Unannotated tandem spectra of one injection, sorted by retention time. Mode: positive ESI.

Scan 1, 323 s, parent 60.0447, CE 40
strong (>30%): 55.3322

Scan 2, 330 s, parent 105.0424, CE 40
strong (>30%): 54.6089 64.0159 97.6934
medium (5-30%): 54.8190

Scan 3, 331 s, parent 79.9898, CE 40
strong (>30%): 54.1204 66.8690 71.4335

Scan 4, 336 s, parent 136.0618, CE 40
strong (>30%): 136.0618
weak (<5%): 118.0861

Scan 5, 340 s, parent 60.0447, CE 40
strong (>30%): 59.0390 59.9661

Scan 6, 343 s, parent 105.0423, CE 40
strong (>30%): 58.0288 64.0159 66.4635 72.8591
medium (5-30%): 61.3383

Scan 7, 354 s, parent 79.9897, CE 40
strong (>30%): 51.4667 58.1853 60.4964 66.2887 67.4938 75.9510

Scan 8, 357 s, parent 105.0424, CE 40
strong (>30%): 64.0159 102.6361
medium (5-30%): 56.5406 58.0384 66.7701 69.9091 89.6005

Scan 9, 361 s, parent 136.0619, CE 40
strong (>30%): 136.0619
weak (<5%): 94.0402

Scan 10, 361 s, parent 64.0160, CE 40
strong (>30%): 53.4916 58.5210 61.1510 64.0185

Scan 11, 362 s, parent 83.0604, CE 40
strong (>30%): 52.2219 56.0499 63.1799 65.6026 67.0510 67.2412 69.8455

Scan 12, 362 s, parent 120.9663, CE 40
strong (>30%): 72.8886

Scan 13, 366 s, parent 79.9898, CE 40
strong (>30%): 53.0219 62.5702

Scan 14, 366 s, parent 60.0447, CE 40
strong (>30%): 52.9701

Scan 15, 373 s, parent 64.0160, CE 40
strong (>30%): 50.5656 57.2978

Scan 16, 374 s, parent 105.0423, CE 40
strong (>30%): 64.0160
medium (5-30%): 58.1667 62.0602 79.4246

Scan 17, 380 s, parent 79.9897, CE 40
strong (>30%): 54.7157 56.7197 57.3616 57.8381 64.6186 66.1578 74.4371

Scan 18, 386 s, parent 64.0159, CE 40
strong (>30%): 60.9379

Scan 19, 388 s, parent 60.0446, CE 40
strong (>30%): 54.6859 60.0446

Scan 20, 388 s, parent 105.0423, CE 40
strong (>30%): 64.0160
medium (5-30%): 62.0602 64.5777 72.3773 85.6075 87.4229 91.8542

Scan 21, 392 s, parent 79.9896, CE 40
strong (>30%): 51.0208 54.2206 55.6266 60.6304 60.8224

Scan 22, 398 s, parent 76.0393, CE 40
strong (>30%): 58.0654

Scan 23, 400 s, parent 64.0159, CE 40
strong (>30%): 54.3306 58.2230 58.8974 58.9296

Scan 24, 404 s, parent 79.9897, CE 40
strong (>30%): 80.0494

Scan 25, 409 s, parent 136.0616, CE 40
strong (>30%): 136.0618
weak (<5%): 91.0538

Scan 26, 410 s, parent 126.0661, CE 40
strong (>30%): 108.0445 126.0663
medium (5-30%): 66.9708

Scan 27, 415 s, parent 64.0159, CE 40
strong (>30%): 54.7958 55.5710 57.2325

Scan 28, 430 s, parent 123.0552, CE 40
strong (>30%): 123.0553
medium (5-30%): 80.0493

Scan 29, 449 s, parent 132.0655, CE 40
strong (>30%): 86.0964

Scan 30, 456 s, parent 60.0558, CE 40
strong (>30%): 60.0447 60.0559 60.0811
weak (<5%): 59.0686

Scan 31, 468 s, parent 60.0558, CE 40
strong (>30%): 60.0447 60.0559
weak (<5%): 60.0810

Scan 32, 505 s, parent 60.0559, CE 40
strong (>30%): 60.0558
weak (<5%): 58.2822

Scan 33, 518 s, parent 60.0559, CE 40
strong (>30%): 60.0447
weak (<5%): 60.0810

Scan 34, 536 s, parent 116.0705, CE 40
strong (>30%): 70.0653
medium (5-30%): 116.0707

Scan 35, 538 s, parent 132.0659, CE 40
strong (>30%): 86.0965
medium (5-30%): 69.0700

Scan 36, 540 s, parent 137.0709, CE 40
strong (>30%): 62.9657 81.0183 95.8497

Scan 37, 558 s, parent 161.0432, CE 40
strong (>30%): 51.1537 52.2831 59.1568 59.2546 60.2456 90.2027 109.5872 142.5864 143.8896 144.9798

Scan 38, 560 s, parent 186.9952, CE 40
strong (>30%): 104.9924
weak (<5%): 52.2594 56.5141 56.8275 66.3913 121.5752 135.4574

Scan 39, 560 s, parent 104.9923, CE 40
strong (>30%): 55.0486 57.1956 58.2660 63.4709 64.0159

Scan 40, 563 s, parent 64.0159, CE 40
strong (>30%): 50.4718 53.4849 54.0092

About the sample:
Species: Mus musculus
Acquired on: Thermo Q Exactive Plus Orbitrap
Sample: genotype: ApoE knockout; treatment: untreated; material: bone marrow-derived macrophages; chromatography: HILIC; XBridge Amide (100 x 4.6mm, 3.5um)
Data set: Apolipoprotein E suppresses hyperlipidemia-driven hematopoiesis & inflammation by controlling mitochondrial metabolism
